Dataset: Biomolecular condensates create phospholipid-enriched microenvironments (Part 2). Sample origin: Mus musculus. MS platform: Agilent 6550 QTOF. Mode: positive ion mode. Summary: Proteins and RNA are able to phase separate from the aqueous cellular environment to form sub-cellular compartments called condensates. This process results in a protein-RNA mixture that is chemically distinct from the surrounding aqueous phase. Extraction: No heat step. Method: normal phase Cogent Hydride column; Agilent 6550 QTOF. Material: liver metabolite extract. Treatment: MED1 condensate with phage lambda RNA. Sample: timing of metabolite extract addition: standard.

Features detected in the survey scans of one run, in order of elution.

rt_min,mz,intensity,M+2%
14.82,174.1,2.9e4,-
15.32,104.1,2.6e4,-
15.52,143.1,2.4e4,-
16.51,174.1,3.0e4,-
18.31,321.1,2.2e4,-
18.91,249.1,1.2e4,-
18.99,368.1,1.6e4,-
19.06,629.2,2.0e4,-
19.07,922.0,1.1e4,-
19.16,359.0,1.9e4,-
19.21,651.1,1.4e4,-
19.22,105.0,2.5e4,-
19.24,393.1,1.1e4,-
19.27,318.1,1.9e4,-
19.32,64.0,2.8e4,-
19.47,922.0,1.2e4,-
19.64,350.2,9.6e3,-
19.65,206.1,1.3e4,-
19.93,249.1,1.3e4,-
20.99,371.1,2.3e4,-
21.69,321.1,2.6e4,-
21.87,317.1,3.1e4,-
22.57,317.1,1.5e4,-
22.70,60.1,8.3e3,-
22.73,249.1,1.8e4,-
22.76,306.1,8.9e3,-
22.76,279.0,8.8e3,-
22.80,143.1,7.2e3,-
22.81,558.0,6.2e3,-
22.90,255.0,5.9e3,-
22.96,289.0,1.5e4,-
22.96,440.9,5.9e3,-
22.98,333.0,1.1e4,-
23.00,319.9,7.4e3,-
23.01,317.9,1.0e4,-
23.01,243.0,6.8e3,-
23.01,622.9,6.4e3,-
23.01,527.0,5.3e3,-
23.03,392.0,1.3e4,-
23.06,418.0,1.5e4,-
23.08,339.0,7.7e3,-
23.08,237.0,6.0e3,-
23.11,163.1,8.6e3,-
23.11,384.0,5.9e3,-
23.11,342.2,5.5e3,-
23.13,528.0,1.1e4,-
23.16,184.1,1.4e4,-
23.16,291.1,7.1e3,-
23.19,327.0,2.1e4,-
23.21,306.1,1.2e4,-
23.23,616.9,1.2e4,-
23.23,187.1,7.0e3,-
23.29,249.1,2.7e4,-
23.29,518.9,1.2e4,-
23.29,275.0,8.9e3,-
23.29,362.9,8.0e3,-
23.33,383.3,1.2e4,-
23.33,515.9,9.8e3,-
23.33,243.0,7.5e3,-
23.34,342.0,1.9e4,-
23.39,303.0,1.2e4,-
23.43,512.9,2.0e4,-
23.49,249.1,2.6e4,-
23.51,617.9,1.8e4,-
23.51,450.0,8.7e3,-
23.54,436.0,2.4e4,-
23.56,222.1,2.0e4,-
23.59,249.1,2.6e4,-
23.59,275.0,9.1e3,-
23.59,163.1,8.3e3,-
23.66,215.0,1.5e4,-
23.67,306.1,1.4e4,-
23.71,367.2,1.5e4,-
23.74,236.1,3.2e4,-
23.77,119.1,1.3e4,-
23.81,330.1,3.1e4,-
23.82,357.0,2.4e4,-
23.84,321.1,3.0e4,-
23.84,249.1,2.7e4,-
23.86,217.1,1.0e4,-
23.89,461.4,9.0e3,-
23.89,317.1,8.6e3,-
23.91,310.1,1.8e4,-
23.92,435.0,1.3e4,-
23.92,241.0,1.1e4,-
23.95,372.0,1.7e4,-
23.99,250.0,2.9e4,-
24.00,279.0,1.4e4,-
24.00,229.0,1.2e4,-
24.05,249.1,2.7e4,-
24.07,359.0,1.1e4,-
24.09,330.1,3.0e4,-
24.09,225.1,1.1e4,-
24.09,539.9,9.3e3,-
24.15,262.0,1.4e4,-
24.19,340.0,1.7e4,-
24.22,317.1,9.5e3,-
24.25,280.0,2.5e4,-
25.25,247.1,2.7e4,-
25.82,367.2,1.0e4,-
26.25,133.1,8.0e3,-
26.29,236.1,7.5e3,-
26.29,225.1,7.1e3,-
26.34,349.0,7.3e3,-
26.35,119.1,1.2e4,-
26.35,163.1,9.2e3,-
26.39,149.1,6.8e3,-
26.39,638.1,6.0e3,-
26.42,629.2,1.3e4,-
26.42,143.1,6.2e3,-
26.44,111.1,3.1e4,-
26.45,462.1,2.0e4,-
26.45,337.1,1.4e4,-
26.45,359.0,3.3e3,-
26.45,385.3,3.0e3,-
26.47,345.1,3.0e4,-
26.47,645.1,1.7e4,-
26.47,147.1,1.0e4,-
26.47,153.1,6.6e3,-
26.48,176.1,3.3e4,-
26.48,375.0,4.3e3,-
26.48,391.3,4.3e3,-
26.48,384.2,2.8e3,-
26.50,353.0,3.1e4,-
26.50,721.0,5.1e3,-
26.50,347.1,2.8e3,-
26.52,391.0,1.4e4,-
26.52,149.1,1.3e4,-
26.52,209.0,5.2e3,-
26.52,411.0,4.0e3,-
26.54,143.1,2.0e4,-
26.54,226.2,1.3e4,-
26.54,212.2,1.1e4,-
26.54,130.1,9.7e3,-
26.54,428.9,6.9e3,-
26.54,223.1,5.6e3,-
26.54,189.1,4.4e3,-
26.55,129.1,1.8e4,-
26.55,255.2,1.2e4,-
26.55,124.1,5.2e3,-
26.55,466.9,4.7e3,-
26.57,580.9,3.2e4,-
26.57,284.1,3.2e4,-
26.57,678.8,2.8e4,-
26.57,223.0,2.7e4,-
26.57,432.9,2.4e4,-
26.57,209.1,2.4e4,-
26.57,316.9,2.4e4,-
26.57,242.3,2.4e4,-
26.57,218.9,2.3e4,30
26.57,41.0,1.9e4,-
26.57,303.1,1.9e4,-
26.57,278.2,1.6e4,-
26.57,138.0,1.6e4,-
26.57,776.8,1.6e4,-
26.57,582.9,1.6e4,-
26.57,484.9,1.5e4,-
26.57,130.1,1.5e4,-
26.57,227.1,1.4e4,-
26.57,414.9,1.4e4,-
26.57,222.1,1.4e4,-
26.57,206.1,1.3e4,-
26.57,266.1,1.2e4,-
26.57,778.8,1.0e4,-
26.57,512.9,1.0e4,-
26.57,120.9,9.4e3,-
26.57,185.1,9.4e3,-
26.57,97.1,9.3e3,-
26.57,421.0,9.1e3,-
26.57,122.1,7.8e3,-
26.57,150.1,7.0e3,-
26.57,85.0,6.0e3,-
26.57,207.1,5.7e3,-
26.57,214.2,5.2e3,-
26.57,208.9,4.7e3,-
26.57,218.1,4.7e3,-
26.57,84.1,4.6e3,-
26.57,166.1,4.2e3,-
26.57,157.1,4.1e3,-
26.57,182.1,3.9e3,-
26.57,441.3,2.8e3,-
26.57,219.1,2.7e3,-
26.57,760.9,2.5e3,-
26.57,240.2,2.5e3,-
26.59,155.1,2.3e4,-
26.59,193.1,1.9e4,-
26.59,125.1,1.7e4,-
26.59,116.1,1.7e4,-
26.59,680.8,1.5e4,-
26.59,383.0,1.5e4,-
26.59,446.9,1.5e4,-
26.59,192.1,1.4e4,-
26.59,119.1,1.2e4,-
26.59,179.1,1.1e4,-
26.59,128.1,1.1e4,-
26.59,222.2,1.1e4,-
26.59,155.2,9.7e3,-
26.59,136.1,9.3e3,-
26.59,109.1,9.1e3,-
26.59,94.1,8.9e3,-
